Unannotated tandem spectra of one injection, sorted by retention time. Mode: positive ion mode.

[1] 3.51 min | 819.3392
{"mz": [114.055, 120.082, 129.105, 187.144, 229.085, 245.081, 249.126, 272.124, 288.132, 300.122, 447.188, 601.850, 627.002, 664.674, 665.023, 702.739, 732.831, 740.088, 766.898, 767.082, 783.417, 783.677, 795.539, 795.657, 795.878, 796.176, 797.673, 797.998, 816.565],
 "int": [2185, 9999, 4982, 2800, 3171, 2444, 2912, 2314, 2362, 6523, 2152, 3332, 2007, 3430, 3947, 2800, 2281, 2217, 2459, 4545, 4628, 5048, 3122, 3674, 5937, 2427, 2427, 2895, 2232]}

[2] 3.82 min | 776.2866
{"mz": [102.055, 110.072, 120.083, 122.068, 129.102, 130.064, 136.078, 152.137, 159.089, 167.113, 169.098, 176.122, 187.142, 195.088, 214.155, 217.094, 226.129, 227.162, 258.143, 272.128, 273.124, 282.145, 299.168, 300.129, 314.186, 315.193, 330.170, 380.207, 449.242, 467.228, 500.269, 631.828, 657.359, 700.868, 703.359, 715.358],
 "int": [1100, 3918, 2104, 1197, 9999, 3667, 3242, 1158, 4130, 1100, 1390, 1081, 1197, 1235, 1062, 1815, 1235, 1428, 1120, 1853, 1506, 1621, 1216, 1351, 1235, 1062, 1235, 1621, 1062, 1081, 1274, 1177, 1100, 1294, 1216, 1062]}

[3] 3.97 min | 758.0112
{"mz": [110.079, 112.087, 120.081, 129.104, 130.070, 136.077, 157.126, 159.090, 173.132, 178.135, 184.106, 185.095, 201.117, 212.100, 216.125, 223.154, 235.121, 241.125, 242.127, 244.117, 249.107, 254.157, 283.149, 284.153, 308.153, 316.162, 323.157, 357.206, 421.218, 458.221, 529.264, 579.275, 580.788, 585.637, 622.341, 750.901],
 "int": [2192, 1289, 6694, 9999, 2038, 2212, 1423, 1904, 1384, 1461, 1346, 1307, 3115, 2307, 1250, 1808, 1557, 1922, 1269, 1557, 1346, 1904, 1520, 1423, 1384, 1346, 1327, 1538, 1404, 1366, 1615, 1577, 1673, 1250, 1346, 1366]}

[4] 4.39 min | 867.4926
{"mz": [110.074, 114.058, 120.082, 129.106, 130.099, 136.077, 159.091, 173.133, 187.148, 195.112, 201.123, 213.093, 215.139, 219.120, 235.113, 240.137, 245.075, 258.151, 259.101, 262.111, 267.116, 280.102, 282.142, 298.171, 300.124, 313.173, 326.195, 328.154, 347.196, 357.202, 359.181, 369.177, 372.155, 374.141, 412.188, 526.254],
 "int": [3042, 1847, 8915, 9999, 1250, 2724, 4758, 2649, 2295, 1660, 1716, 1903, 2276, 1511, 1810, 1511, 1493, 1343, 1268, 1380, 1362, 1473, 2351, 1399, 3525, 1380, 1343, 2015, 1493, 1380, 1288, 1511, 1418, 1343, 1399, 1455]}

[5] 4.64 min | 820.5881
{"mz": [110.077, 115.087, 120.082, 129.103, 130.062, 132.078, 136.080, 141.104, 143.118, 153.095, 159.087, 181.097, 183.116, 187.137, 198.124, 201.113, 213.122, 217.080, 230.140, 237.140, 240.138, 255.122, 263.099, 266.107, 276.160, 283.146, 299.158, 300.119, 316.189, 331.146, 347.150, 348.171, 411.181, 657.328, 779.898, 789.425],
 "int": [1452, 1867, 9999, 7987, 1805, 1494, 2220, 1183, 1349, 1183, 2634, 1307, 1452, 2262, 1203, 1203, 1390, 1183, 1224, 1203, 1722, 1764, 1681, 1349, 1369, 1286, 1183, 2365, 1349, 1286, 1743, 1328, 1203, 1203, 1328, 1203]}

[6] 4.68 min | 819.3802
{"mz": [112.090, 114.054, 115.086, 119.056, 120.080, 129.102, 130.071, 132.082, 152.139, 159.091, 164.124, 173.124, 181.110, 195.084, 199.111, 203.108, 229.082, 239.139, 241.123, 243.136, 245.094, 259.103, 263.110, 300.137, 301.127, 315.180, 318.154, 329.202, 374.128, 413.244, 548.310, 591.298, 595.817, 624.321, 668.355, 814.690],
 "int": [1252, 1706, 1706, 1274, 7602, 9999, 1727, 1317, 1512, 5463, 1210, 1468, 1426, 2375, 1339, 1404, 1404, 1598, 1317, 2008, 1231, 1339, 1231, 1231, 1339, 1317, 1231, 1274, 1274, 1274, 1231, 1252, 1210, 1361, 1231, 1231]}

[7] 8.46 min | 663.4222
{"mz": [251.042, 327.079, 328.075, 383.144, 384.160, 418.259, 439.203, 440.208, 495.265, 496.275, 497.280, 498.250, 551.326, 552.334, 607.389, 608.398, 609.415, 646.407],
 "int": [421, 626, 651, 1354, 524, 345, 4240, 600, 9999, 4675, 587, 345, 6601, 1609, 1597, 958, 358, 511]}

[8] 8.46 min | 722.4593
{"mz": [327.074, 328.091, 383.137, 384.151, 439.206, 440.209, 441.198, 442.216, 473.566, 495.261, 496.268, 551.327, 552.329, 553.333, 607.395, 608.401, 609.385, 663.451, 664.476, 665.477, 685.443, 686.413, 720.047],
 "int": [943, 375, 872, 365, 3662, 1268, 294, 254, 406, 9999, 4624, 7392, 2140, 548, 4350, 2272, 517, 1105, 781, 537, 943, 477, 456]}

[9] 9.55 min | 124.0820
{"mz": [106.068, 107.060, 108.061, 110.087],
 "int": [3047, 9999, 3535, 4512]}

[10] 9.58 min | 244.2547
{"mz": [107.057, 124.087, 148.094, 165.119, 188.118, 227.172, 242.284],
 "int": [1012, 9999, 689, 1238, 619, 366, 675]}

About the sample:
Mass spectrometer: micrOTOF-Q II
Preparation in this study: Heart tissue extracted into aqueous and organic phases; analysed by LC-MS on a micrOTOF-Q II.
This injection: run type: pooled QC
Title: Determinants of Chagas disease progression
Repository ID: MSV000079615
